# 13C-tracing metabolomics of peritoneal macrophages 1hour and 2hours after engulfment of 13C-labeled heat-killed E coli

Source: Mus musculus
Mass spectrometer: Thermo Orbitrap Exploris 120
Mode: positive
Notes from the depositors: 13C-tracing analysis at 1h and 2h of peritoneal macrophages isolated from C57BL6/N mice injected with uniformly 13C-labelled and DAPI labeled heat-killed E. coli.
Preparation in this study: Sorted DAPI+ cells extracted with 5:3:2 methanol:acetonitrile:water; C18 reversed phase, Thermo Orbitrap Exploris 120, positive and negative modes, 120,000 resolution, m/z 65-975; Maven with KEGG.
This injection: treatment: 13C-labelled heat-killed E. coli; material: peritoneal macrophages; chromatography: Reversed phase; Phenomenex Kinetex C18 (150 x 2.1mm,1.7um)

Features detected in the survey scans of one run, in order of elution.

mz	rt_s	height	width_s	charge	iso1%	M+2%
112.520	46	3.9e4	4	-	-	-
182.985	46	5.0e5	5	-	-	-
151.035	46	8.3e4	61	-	-	-
182.029	46	7.9e4	8	-	-	-
191.001	46	4.6e4	40	-	-	-
112.018	46	4.6e5	24	-	-	-
99.531	46	3.6e5	28	-	-	-
169.977	46	1.7e5	33	-	-	-
142.967	46	7.0e4	13	-	-	-
96.515	46	4.2e4	6	-	-	-
120.024	46	3.8e4	54	-	-	-
608.089	46	3.7e4	13	-	-	-
186.993	47	1.2e5	11	-	-	-
81.521	47	9.2e5	6	-	-	-
162.993	47	3.8e4	9	-	-	-
214.004	47	1.2e5	14	-	-	-
371.020	47	4.8e4	13	-	-	-
112.520	47	4.3e4	2	-	-	-
190.988	48	2.6e5	14	1	5	-
170.982	48	1.2e5	13	-	-	-
110.522	48	8.3e4	3	-	-	-
213.185	48	3.7e4	65	-	-	-
98.014	48	1.3e5	59	-	-	-
173.977	48	5.5e4	13	-	-	-
173.980	49	7.9e4	14	-	-	-
327.059	49	7.2e4	4	-	-	-
144.982	49	5.9e4	15	-	-	-
143.959	49	4.1e4	58	-	-	-
168.013	49	5.4e4	11	-	-	-
128.951	50	2.7e5	38	-	-	-
161.970	50	4.5e4	20	-	-	-
100.014	51	9.3e4	59	-	-	-
184.986	52	2.3e5	22	-	-	-
146.961	52	7.8e4	56	-	-	-
101.509	52	9.4e4	36	-	-	-
92.522	52	4.5e4	53	-	-	-
110.020	52	9.1e5	2	-	-	-
81.521	52	9.0e5	4	-	-	-
111.550	52	5.9e4	58	-	-	-
86.097	53	2.0e5	8	-	-	-
158.986	53	3.8e4	42	-	-	-
138.122	53	9.4e4	10	-	-	-
100.510	54	6.1e5	21	-	-	-
322.993	54	4.3e4	40	-	-	-
112.520	54	3.9e4	5	-	-	-
81.521	54	9.3e5	3	-	-	-
186.981	54	9.1e4	59	-	-	-
108.518	55	6.5e4	44	-	-	-
110.020	55	8.8e5	2	-	-	-
113.017	55	6.5e4	33	-	-	-
91.028	56	1.4e5	59	-	-	-
107.020	56	3.8e4	5	-	-	-
369.352	56	4.0e4	65	-	-	-
89.008	58	7.0e4	59	-	-	-
109.522	58	3.9e4	22	-	-	-
112.520	59	4.1e4	3	-	-	-
97.515	59	2.1e5	58	-	-	-
218.139	59	5.4e4	6	-	-	-
194.118	59	3.9e4	8	-	-	-
99.013	59	7.5e4	57	-	-	-
73.532	60	1.5e5	58	-	-	-
82.022	60	4.6e4	43	-	-	-
90.507	60	3.1e5	59	-	-	-
167.999	60	6.5e4	54	-	-	-
81.521	60	9.4e5	4	-	-	-
110.542	61	1.0e5	59	-	-	-
232.980	61	6.5e4	7	-	-	-
131.974	61	1.5e5	58	-	-	-
184.485	61	6.5e4	59	-	-	-
102.034	63	6.2e5	34	-	-	-
90.009	63	1.2e5	27	-	-	-
111.522	63	1.1e5	60	-	-	-
112.520	63	4.1e4	5	-	-	-
100.011	64	1.1e5	61	-	-	-
68.994	64	7.2e4	34	-	-	-
119.528	64	6.5e4	58	-	-	-
158.964	64	4.4e4	3	-	-	-
154.990	64	3.1e5	59	-	-	-
115.964	64	9.8e4	54	-	-	-
156.991	64	6.9e4	55	-	-	-
181.996	64	6.4e4	11	-	-	-
160.076	64	7.1e4	7	-	-	-
253.118	64	4.4e4	9	-	-	-
112.018	65	4.0e5	5	-	-	-
182.985	65	5.7e5	21	-	-	-
113.964	65	5.4e5	36	-	-	-
81.521	66	8.9e5	1	-	-	-
403.233	66	5.2e5	61	-	-	-
201.008	66	3.0e5	48	-	-	-
184.986	66	2.1e5	12	-	-	-
329.160	66	7.5e4	65	-	-	-
118.528	66	1.6e5	35	-	-	-
219.019	67	5.2e4	47	-	-	-
83.038	67	7.2e4	5	-	-	-
85.084	67	6.6e4	48	-	-	-
119.536	67	5.3e4	47	-	-	-
155.003	68	5.7e4	47	-	-	-
102.536	69	6.5e4	41	-	-	-
82.537	69	7.4e5	43	-	-	-
176.972	69	4.5e5	18	-	-	-
111.021	69	8.8e5	1	-	-	-
171.993	69	3.3e5	47	-	-	-
99.014	69	2.5e5	58	-	-	-
80.050	69	6.4e4	48	-	-	-
158.003	70	3.2e5	59	-	-	-
130.967	70	2.1e5	47	-	-	-
130.008	70	6.2e4	56	-	-	-
180.990	70	4.3e4	57	-	-	-
115.076	70	3.6e4	8	-	-	-
110.020	70	9.4e5	1	-	-	-
99.531	70	3.0e5	3	-	-	-
83.536	71	9.8e4	55	-	-	-
112.018	72	3.7e5	20	-	-	-
119.086	72	1.9e5	35	-	-	-
143.040	73	6.5e4	55	-	-	-
184.961	73	5.1e4	41	-	-	-
81.521	73	9.6e5	9	-	-	-
90.009	73	1.2e5	30	-	-	-
117.960	73	4.1e4	52	-	-	-
110.020	74	9.3e5	4	-	-	-
148.977	74	2.2e5	20	-	-	-
182.029	74	5.5e4	37	-	-	-
87.004	75	1.8e5	53	-	-	-
156.966	75	1.3e5	45	-	-	-
150.014	75	4.0e4	59	-	-	-
182.985	76	5.7e5	10	-	-	-
282.910	76	4.3e4	35	-	-	-
145.035	76	4.5e4	59	-	-	-
148.977	77	2.4e5	6	-	-	-
118.086	77	1.8e5	18	-	-	-
143.997	77	8.9e4	61	-	-	-
236.939	77	7.9e4	44	-	-	-
101.012	77	3.8e4	2	-	-	-
139.982	77	3.6e4	32	-	-	-
179.493	78	3.9e4	59	-	-	-
176.972	78	5.1e5	11	-	-	-
87.081	78	1.4e5	43	-	-	-
88.509	78	1.3e5	53	-	-	-
175.116	78	3.6e4	12	-	-	-
223.988	79	4.1e5	37	-	-	-
184.986	79	2.0e5	4	-	-	-
77.999	79	1.4e5	58	-	-	-
186.131	79	4.9e4	49	-	-	-
254.949	79	4.0e4	38	-	-	-
269.284	79	3.6e4	48	-	-	-
141.959	79	5.7e5	57	-	-	-
99.531	79	3.2e5	9	-	-	-
159.969	79	2.7e5	57	-	-	-
120.081	80	1.2e5	14	-	-	-
88.023	80	7.8e4	57	-	-	-
159.965	80	6.8e4	44	-	-	-
148.019	80	4.4e4	57	-	-	-
110.020	80	8.8e5	2	-	-	-
148.977	81	2.1e5	4	-	-	-
113.964	81	5.3e5	22	-	-	-
184.986	81	2.2e5	21	-	-	-
114.074	81	9.0e4	49	-	-	-
223.064	81	8.8e4	52	-	-	-
176.972	82	4.9e5	3	-	-	-
70.013	82	3.6e5	53	-	-	-
105.016	82	4.3e4	49	-	-	-
139.963	83	3.8e4	57	-	-	-
115.076	83	3.7e4	12	-	-	-
171.138	83	3.6e4	44	-	-	-
158.964	83	3.7e4	1	-	-	-
118.528	83	1.5e5	21	-	-	-
99.531	84	3.1e5	11	-	-	-
100.076	84	2.7e5	22	-	-	-
81.521	85	9.2e5	2	-	-	-
182.985	85	5.9e5	22	-	-	-
79.018	85	4.9e5	56	-	-	-
162.998	85	3.7e4	35	-	-	-
176.972	86	4.7e5	2	-	-	-
102.034	86	5.1e5	8	-	-	-
82.537	86	7.4e5	17	-	-	-
176.013	87	7.7e4	58	-	-	-
110.020	88	8.2e5	2	-	-	-
126.972	88	8.8e4	58	-	-	-
331.916	88	4.4e4	58	1	31	-
249.957	88	3.6e4	7	-	-	-
148.977	89	2.2e5	16	-	-	-
219.134	89	6.9e4	13	-	-	-
81.521	89	8.7e5	2	-	-	-
110.020	89	8.5e5	2	-	-	-
202.078	89	7.6e5	15	-	-	-
154.967	89	9.8e4	53	-	-	-
99.056	90	4.3e4	49	-	-	-
119.086	90	2.0e5	14	-	-	-
83.038	90	5.5e4	4	-	-	-
118.086	91	1.7e5	17	-	-	-
71.029	91	4.7e4	5	-	-	-
81.521	91	8.4e5	1	-	-	-
81.521	92	7.9e5	2	-	-	-
201.973	92	4.7e4	58	-	-	-
195.993	92	1.8e5	55	-	-	-
170.488	92	6.0e4	58	2	23	-
112.018	92	3.3e5	6	-	-	-
119.086	93	1.9e5	10	-	-	-
141.114	93	2.9e5	34	-	-	-
81.521	93	7.7e5	8	-	-	-
